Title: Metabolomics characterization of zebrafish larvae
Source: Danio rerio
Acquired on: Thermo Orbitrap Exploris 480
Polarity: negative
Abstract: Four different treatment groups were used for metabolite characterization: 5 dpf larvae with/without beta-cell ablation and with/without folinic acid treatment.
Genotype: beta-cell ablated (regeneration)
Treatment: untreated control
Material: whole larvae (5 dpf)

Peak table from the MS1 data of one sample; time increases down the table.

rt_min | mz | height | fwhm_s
7.99 | 274.141 | 4.0e5 | 6
8.00 | 288.169 | 1.8e5 | 6
8.00 | 94.981 | 1.1e5 | 56
8.02 | 288.131 | 1.9e5 | 6
8.03 | 155.066 | 2.0e5 | 48
8.04 | 119.035 | 3.2e5 | 10
8.04 | 286.189 | 9.2e4 | 10
8.04 | 252.988 | 5.3e4 | 34
8.06 | 83.025 | 1.8e5 | 11
8.06 | 106.041 | 1.6e5 | 3
8.06 | 252.039 | 1.5e5 | 16
8.09 | 485.161 | 8.2e4 | 9
8.09 | 266.088 | 6.6e4 | 6
8.11 | 228.144 | 6.1e4 | 6
8.13 | 258.182 | 1.4e5 | 15
8.14 | 239.115 | 7.4e4 | 6
8.15 | 222.135 | 1.8e5 | 9
8.16 | 208.119 | 7.0e4 | 10
8.17 | 121.030 | 2.3e5 | 11
8.17 | 120.032 | 1.8e5 | 4
8.17 | 205.119 | 6.9e4 | 10
8.18 | 85.004 | 5.0e5 | 5
8.18 | 232.925 | 8.2e4 | 4
8.20 | 235.076 | 7.8e4 | 6
8.20 | 147.019 | 7.0e4 | 72
8.20 | 202.091 | 5.9e4 | 6
8.21 | 244.093 | 3.5e5 | 7
8.21 | 267.079 | 1.2e5 | 8
8.21 | 319.037 | 1.0e5 | 8
8.21 | 343.074 | 8.1e4 | 6
8.21 | 243.090 | 6.9e4 | 7
8.22 | 197.102 | 4.4e5 | 7
8.22 | 119.035 | 2.8e5 | 4
8.22 | 220.088 | 2.2e5 | 8
8.22 | 243.042 | 1.9e5 | 9
8.22 | 296.083 | 1.6e5 | 6
8.22 | 247.093 | 8.3e4 | 8
8.22 | 197.109 | 7.3e4 | 6
8.23 | 88.004 | 1.3e5 | 6
8.23 | 196.099 | 8.1e4 | 7
8.23 | 337.001 | 6.9e4 | 8
8.23 | 318.065 | 5.4e4 | 8
8.28 | 124.002 | 2.9e5 | 13
8.28 | 78.959 | 2.0e5 | 14
8.28 | 112.986 | 1.8e5 | 7
8.28 | 272.173 | 7.7e4 | 6
8.30 | 195.051 | 5.4e5 | 56
8.30 | 116.929 | 1.9e5 | 25
8.32 | 124.002 | 3.5e5 | 10
8.34 | 85.004 | 5.8e5 | 6
8.34 | 116.929 | 1.8e5 | 8
8.34 | 689.295 | 8.0e4 | 6
8.34 | 260.136 | 6.4e4 | 6
8.35 | 120.032 | 2.1e5 | 6
8.35 | 93.021 | 1.2e5 | 60
8.35 | 202.089 | 6.3e4 | 37
8.35 | 202.066 | 6.3e4 | 9
8.35 | 202.090 | 5.6e4 | 7
8.36 | 119.035 | 2.9e5 | 16
8.38 | 85.004 | 4.5e5 | 5
8.38 | 121.030 | 2.5e5 | 13
8.40 | 194.906 | 4.5e5 | 29
8.42 | 88.004 | 1.4e5 | 12
8.42 | 195.906 | 7.6e4 | 34
8.42 | 272.883 | 6.6e4 | 14
8.43 | 178.973 | 1.5e5 | 62
8.43 | 166.984 | 8.7e4 | 76
8.43 | 232.979 | 8.4e4 | 46
8.43 | 244.167 | 7.1e4 | 6
8.43 | 232.925 | 6.7e4 | 45
8.43 | 236.065 | 6.0e4 | 46
8.48 | 85.004 | 5.2e5 | 5
8.48 | 78.959 | 1.5e5 | 30
8.49 | 121.030 | 2.2e5 | 8
8.50 | 274.152 | 9.1e4 | 6
8.52 | 120.032 | 2.0e5 | 13
8.54 | 112.986 | 2.1e5 | 12
8.54 | 116.929 | 1.5e5 | 6
8.58 | 85.004 | 5.2e5 | 5
8.58 | 106.041 | 1.4e5 | 12
8.59 | 83.025 | 2.4e5 | 6
8.59 | 98.025 | 9.5e4 | 14
8.60 | 124.002 | 3.7e5 | 31
8.61 | 202.066 | 5.3e4 | 35
8.62 | 89.024 | 1.3e5 | 35
8.62 | 680.290 | 1.3e5 | 6
8.62 | 246.146 | 1.1e5 | 7
8.62 | 109.986 | 7.4e4 | 58
8.62 | 679.788 | 5.8e4 | 7
8.64 | 223.020 | 6.7e4 | 45
8.66 | 112.986 | 2.0e5 | 8
8.67 | 764.326 | 1.4e5 | 7
8.67 | 763.824 | 9.1e4 | 6
8.73 | 232.130 | 5.5e4 | 7
8.77 | 270.003 | 7.6e4 | 68
8.79 | 116.929 | 1.6e5 | 13
8.81 | 112.986 | 2.0e5 | 7
8.83 | 75.009 | 1.2e5 | 84
8.84 | 120.032 | 1.9e5 | 10
8.84 | 94.981 | 1.0e5 | 22
8.84 | 202.091 | 6.8e4 | 36
8.86 | 98.025 | 1.2e5 | 8
8.87 | 85.004 | 5.5e5 | 4
8.93 | 196.994 | 9.3e4 | 42
8.93 | 154.947 | 6.6e4 | 42
8.94 | 172.958 | 3.8e5 | 55
8.95 | 127.001 | 4.1e5 | 60
8.95 | 116.929 | 1.8e5 | 8
8.95 | 99.006 | 7.4e4 | 17
8.98 | 236.953 | 6.8e4 | 13
8.99 | 216.135 | 9.2e4 | 4
9.00 | 124.002 | 2.8e5 | 6
9.00 | 120.032 | 1.8e5 | 4
9.03 | 128.960 | 3.6e5 | 3
9.03 | 75.009 | 1.5e5 | 16
9.03 | 202.091 | 7.0e4 | 10
9.04 | 187.001 | 1.2e5 | 7
9.05 | 194.947 | 2.3e5 | 8
9.05 | 180.931 | 6.0e4 | 6
9.05 | 294.903 | 5.5e4 | 7
9.10 | 83.025 | 4.5e5 | 3
9.10 | 106.041 | 1.8e5 | 3
9.10 | 98.025 | 1.7e5 | 4
9.10 | 296.919 | 1.6e5 | 7
9.10 | 95.025 | 1.1e5 | 14
9.10 | 109.041 | 1.1e5 | 3
9.10 | 114.980 | 1.1e5 | 11
9.10 | 292.924 | 1.0e5 | 11
9.10 | 144.979 | 9.9e4 | 12
9.10 | 130.958 | 9.1e4 | 12
9.10 | 617.843 | 7.5e4 | 10
9.10 | 436.925 | 5.5e4 | 5
9.10 | 86.025 | 5.4e4 | 8
9.11 | 492.873 | 1.5e5 | 10
9.11 | 616.886 | 6.5e4 | 3
9.12 | 156.982 | 5.9e5 | 16
9.12 | 339.934 | 4.3e5 | 7
9.12 | 159.992 | 4.2e5 | 11
9.12 | 784.788 | 2.5e5 | 5
9.12 | 156.980 | 2.2e5 | 7
9.12 | 588.834 | 2.2e5 | 3
9.12 | 688.809 | 2.1e5 | 7
9.12 | 508.887 | 2.0e5 | 5
9.12 | 394.896 | 1.8e5 | 7
9.12 | 428.856 | 1.7e5 | 7
9.12 | 630.902 | 1.6e5 | 9
9.12 | 882.765 | 1.6e5 | 9
9.12 | 158.970 | 1.5e5 | 7
9.12 | 716.821 | 1.5e5 | 12
9.12 | 312.933 | 1.4e5 | 17
9.12 | 604.865 | 1.4e5 | 3
9.12 | 71.876 | 1.2e5 | 4
9.12 | 342.925 | 1.2e5 | 9
9.12 | 534.923 | 9.5e4 | 10
9.12 | 674.794 | 9.4e4 | 13
9.12 | 252.039 | 9.4e4 | 10
9.12 | 772.770 | 9.2e4 | 5
9.12 | 526.833 | 8.8e4 | 14
9.12 | 454.899 | 8.6e4 | 11
9.12 | 507.891 | 7.7e4 | 3
9.12 | 157.990 | 7.0e4 | 7
9.12 | 258.964 | 6.6e4 | 10
9.13 | 634.859 | 5.9e5 | 3
9.13 | 356.940 | 4.1e5 | 3
9.13 | 551.901 | 4.0e5 | 7
9.13 | 650.874 | 3.8e5 | 3
9.13 | 629.860 | 3.6e5 | 7
9.13 | 532.925 | 3.1e5 | 4
9.13 | 732.836 | 3.1e5 | 7
9.13 | 745.856 | 2.7e5 | 7
9.13 | 452.901 | 1.9e5 | 5
9.13 | 830.813 | 1.7e5 | 8
9.13 | 731.839 | 1.7e5 | 7
9.13 | 140.979 | 1.7e5 | 11
9.13 | 748.850 | 1.6e5 | 7
9.13 | 537.884 | 1.6e5 | 8
9.13 | 330.879 | 1.6e5 | 5
9.13 | 157.043 | 1.3e5 | 7
9.13 | 615.845 | 1.3e5 | 8
9.13 | 843.833 | 1.2e5 | 6
9.13 | 241.956 | 1.2e5 | 8
9.13 | 241.948 | 1.1e5 | 12
9.13 | 439.905 | 1.1e5 | 9
9.13 | 518.909 | 9.7e4 | 11
9.13 | 318.915 | 8.5e4 | 9
9.13 | 97.978 | 8.3e4 | 11
9.13 | 829.815 | 8.2e4 | 9
9.13 | 390.900 | 8.1e4 | 16
9.13 | 519.867 | 8.0e4 | 8
9.13 | 354.932 | 6.7e4 | 6
9.13 | 494.871 | 6.0e4 | 16
9.13 | 438.886 | 5.6e4 | 20
9.14 | 520.867 | 3.7e5 | 11
9.14 | 424.889 | 2.1e5 | 10
9.14 | 339.924 | 2.0e5 | 11
9.14 | 884.762 | 1.2e5 | 9
9.14 | 715.820 | 5.5e4 | 7
9.15 | 326.912 | 1.9e5 | 12
9.15 | 226.937 | 1.9e5 | 13
9.15 | 620.843 | 1.6e5 | 7
9.15 | 506.852 | 1.3e5 | 4
9.15 | 604.830 | 1.2e5 | 5
9.15 | 408.875 | 1.2e5 | 9
9.15 | 310.898 | 1.2e5 | 11
9.15 | 126.955 | 9.3e4 | 13
9.15 | 145.969 | 8.3e4 | 11
9.15 | 815.797 | 7.1e4 | 5
9.16 | 125.960 | 5.7e5 | 14
9.16 | 141.974 | 4.5e5 | 9
9.16 | 122.960 | 2.8e5 | 10
9.16 | 636.857 | 1.1e5 | 7
9.18 | 454.918 | 5.5e5 | 4
9.18 | 337.928 | 5.3e5 | 10
9.18 | 434.948 | 5.1e5 | 9
9.18 | 506.888 | 4.7e5 | 9
9.18 | 237.953 | 4.7e5 | 11
9.18 | 437.907 | 4.1e5 | 9
9.18 | 844.828 | 4.1e5 | 4
9.18 | 552.897 | 3.8e5 | 4
9.18 | 321.914 | 3.8e5 | 11
9.18 | 201.017 | 3.8e5 | 22
9.18 | 435.905 | 3.5e5 | 4
9.18 | 686.811 | 3.2e5 | 8
9.18 | 242.950 | 3.1e5 | 11
9.18 | 828.814 | 3.0e5 | 4
9.18 | 533.882 | 2.7e5 | 3
9.18 | 440.903 | 1.8e5 | 8
9.18 | 129.955 | 1.8e5 | 14
9.18 | 522.866 | 1.6e5 | 9
9.18 | 825.815 | 1.6e5 | 4
9.18 | 538.880 | 1.4e5 | 7
9.18 | 88.004 | 1.4e5 | 20
9.18 | 786.786 | 1.4e5 | 9
9.18 | 436.946 | 1.4e5 | 11
9.18 | 827.812 | 1.2e5 | 8
9.18 | 434.909 | 1.1e5 | 11
9.18 | 323.912 | 1.1e5 | 10
9.18 | 71.876 | 1.1e5 | 3
9.18 | 606.862 | 9.8e4 | 12
9.18 | 521.867 | 7.5e4 | 11
9.18 | 223.937 | 7.1e4 | 6
9.18 | 713.822 | 7.0e4 | 12
9.19 | 730.837 | 5.4e5 | 8
9.19 | 83.025 | 3.8e5 | 7
9.19 | 419.891 | 2.8e5 | 9
9.19 | 727.838 | 1.9e5 | 7
9.19 | 631.859 | 1.8e5 | 7
9.19 | 103.015 | 1.8e5 | 49
9.19 | 517.868 | 1.6e5 | 8
9.19 | 98.025 | 1.5e5 | 7
9.19 | 106.041 | 1.4e5 | 6
9.19 | 672.795 | 1.3e5 | 14
9.19 | 635.861 | 1.3e5 | 7
9.19 | 421.889 | 1.1e5 | 9
9.19 | 91.030 | 1.0e5 | 5
9.19 | 109.041 | 9.8e4 | 7
9.19 | 770.772 | 9.4e4 | 14
9.19 | 325.908 | 9.0e4 | 12
9.19 | 319.956 | 7.0e4 | 3
9.19 | 811.797 | 6.7e4 | 5
9.19 | 590.830 | 6.6e4 | 7
9.19 | 718.821 | 6.6e4 | 8
9.19 | 816.797 | 5.9e4 | 5
9.20 | 814.798 | 9.6e4 | 9
9.20 | 298.994 | 5.3e4 | 9
9.21 | 618.845 | 3.1e5 | 9
9.21 | 423.886 | 7.9e4 | 11
9.21 | 150.068 | 5.7e4 | 9
9.22 | 85.004 | 6.0e5 | 25
9.22 | 239.951 | 8.2e4 | 13
9.22 | 574.818 | 7.3e4 | 16
9.24 | 80.002 | 7.0e4 | 7
9.24 | 157.011 | 6.7e4 | 8
9.24 | 156.973 | 6.3e4 | 5
9.25 | 120.032 | 2.6e5 | 7
9.25 | 212.957 | 7.0e4 | 5
9.28 | 294.903 | 9.6e4 | 12
9.28 | 156.975 | 5.4e4 | 5
9.29 | 392.880 | 6.9e4 | 11
9.32 | 96.970 | 3.5e5 | 10
9.33 | 93.021 | 1.3e5 | 13
9.33 | 202.091 | 6.6e4 | 11
9.33 | 643.089 | 6.1e4 | 21
9.33 | 135.042 | 5.7e4 | 5
9.34 | 121.016 | 5.7e4 | 4
9.37 | 121.030 | 2.6e5 | 62
9.39 | 112.986 | 3.4e5 | 3
9.39 | 420.932 | 1.9e5 | 5
9.39 | 392.938 | 1.1e5 | 5
9.39 | 308.940 | 6.4e4 | 5
9.40 | 294.961 | 1.3e5 | 5
9.40 | 106.986 | 6.4e4 | 3
9.40 | 324.954 | 5.3e4 | 5
9.41 | 322.955 | 4.4e5 | 5
9.41 | 376.964 | 1.9e5 | 5
9.41 | 516.951 | 1.5e5 | 4
9.41 | 502.935 | 8.6e4 | 3
9.41 | 598.954 | 8.2e4 | 7
9.41 | 474.941 | 7.5e4 | 4
9.41 | 362.948 | 6.3e4 | 5
9.41 | 406.956 | 6.2e4 | 7
9.41 | 584.938 | 5.3e4 | 5
9.42 | 418.974 | 5.5e5 | 7
9.42 | 85.004 | 4.7e5 | 8
9.42 | 224.978 | 3.0e5 | 10
9.42 | 404.958 | 2.9e5 | 5
9.42 | 128.005 | 2.0e5 | 3
9.42 | 486.962 | 1.6e5 | 8
9.42 | 240.992 | 1.0e5 | 11
9.42 | 390.943 | 9.6e4 | 3
9.42 | 196.983 | 6.3e4 | 8
9.44 | 298.932 | 8.7e4 | 8
9.44 | 472.946 | 6.4e4 | 7
9.45 | 303.982 | 1.2e5 | 10
9.45 | 202.091 | 6.0e4 | 15
9.46 | 292.966 | 1.8e5 | 10
9.46 | 650.967 | 7.9e4 | 7
9.46 | 118.016 | 5.3e4 | 20
9.47 | 470.987 | 5.3e5 | 9
9.47 | 567.006 | 5.0e5 | 7
9.47 | 552.990 | 3.1e5 | 7
9.47 | 500.977 | 2.6e5 | 8
9.47 | 360.989 | 2.5e5 | 10
9.47 | 582.980 | 2.1e5 | 7
9.47 | 278.987 | 2.0e5 | 11
9.47 | 427.019 | 1.9e5 | 7
9.47 | 634.993 | 1.7e5 | 7
9.47 | 523.001 | 1.5e5 | 7
9.47 | 456.972 | 1.5e5 | 9
9.47 | 590.967 | 1.3e5 | 6
9.47 | 568.964 | 1.3e5 | 7
9.47 | 487.002 | 1.1e5 | 6
9.47 | 664.983 | 1.1e5 | 7
9.47 | 248.997 | 1.1e5 | 12
9.47 | 731.012 | 1.1e5 | 6
9.47 | 508.964 | 1.0e5 | 7
9.47 | 716.996 | 9.9e4 | 5
9.47 | 346.974 | 9.5e4 | 10
9.47 | 239.997 | 8.5e4 | 11
9.47 | 524.996 | 8.5e4 | 7
9.47 | 458.967 | 8.0e4 | 8
9.47 | 672.970 | 7.1e4 | 6
9.47 | 426.962 | 6.5e4 | 10
9.47 | 428.977 | 6.1e4 | 10
9.47 | 105.019 | 6.0e4 | 12
9.47 | 540.970 | 5.8e4 | 6
9.48 | 206.005 | 4.4e5 | 9
9.48 | 263.013 | 3.6e5 | 9
9.48 | 106.041 | 2.9e5 | 3
9.48 | 106.986 | 2.9e5 | 10
9.48 | 265.075 | 2.4e5 | 7
9.48 | 109.041 | 1.4e5 | 3
9.48 | 210.000 | 1.3e5 | 8
9.48 | 538.975 | 8.6e4 | 7
9.48 | 385.985 | 7.3e4 | 9
9.48 | 92.026 | 6.0e4 | 34
9.48 | 452.014 | 5.8e4 | 5
9.48 | 142.017 | 5.8e4 | 10
9.48 | 381.009 | 5.7e4 | 10
9.49 | 345.016 | 3.2e5 | 8
9.49 | 374.969 | 1.7e5 | 10
9.49 | 349.049 | 1.4e5 | 7
9.49 | 299.006 | 1.0e5 | 9
9.49 | 431.052 | 7.5e4 | 8
9.49 | 273.992 | 7.1e4 | 7
9.49 | 308.980 | 6.4e4 | 7
9.49 | 620.977 | 6.2e4 | 10
9.49 | 283.029 | 5.7e4 | 17
9.49 | 746.986 | 5.4e4 | 5
9.50 | 537.017 | 5.0e5 | 6
9.50 | 276.992 | 4.8e5 | 9
9.50 | 358.995 | 4.3e5 | 9
9.50 | 633.035 | 2.9e5 | 6
9.50 | 288.008 | 2.8e5 | 7
9.50 | 649.009 | 2.7e5 | 6
9.50 | 440.998 | 2.6e5 | 7
9.50 | 93.009 | 2.6e5 | 4
9.50 | 194.989 | 2.2e5 | 11
9.50 | 619.019 | 2.1e5 | 7
9.50 | 113.981 | 2.0e5 | 10
9.50 | 442.992 | 1.5e5 | 9
9.50 | 260.976 | 1.4e5 | 10
9.50 | 410.987 | 1.3e5 | 7
9.50 | 486.006 | 1.3e5 | 7
9.50 | 715.039 | 1.1e5 | 6
9.50 | 404.998 | 1.1e5 | 10
9.50 | 110.981 | 9.6e4 | 7
9.50 | 509.022 | 9.4e4 | 5
9.50 | 701.022 | 8.9e4 | 7
9.50 | 605.004 | 8.8e4 | 4
9.50 | 292.002 | 7.7e4 | 7
9.50 | 426.982 | 5.4e4 | 7
9.52 | 181.009 | 5.3e5 | 9
9.52 | 282.958 | 1.7e5 | 8
9.52 | 267.046 | 1.5e5 | 9
9.52 | 370.011 | 1.5e5 | 6
9.52 | 236.065 | 1.1e5 | 13
9.52 | 574.993 | 8.5e4 | 7
9.52 | 164.957 | 6.8e4 | 7
9.52 | 129.006 | 6.1e4 | 11
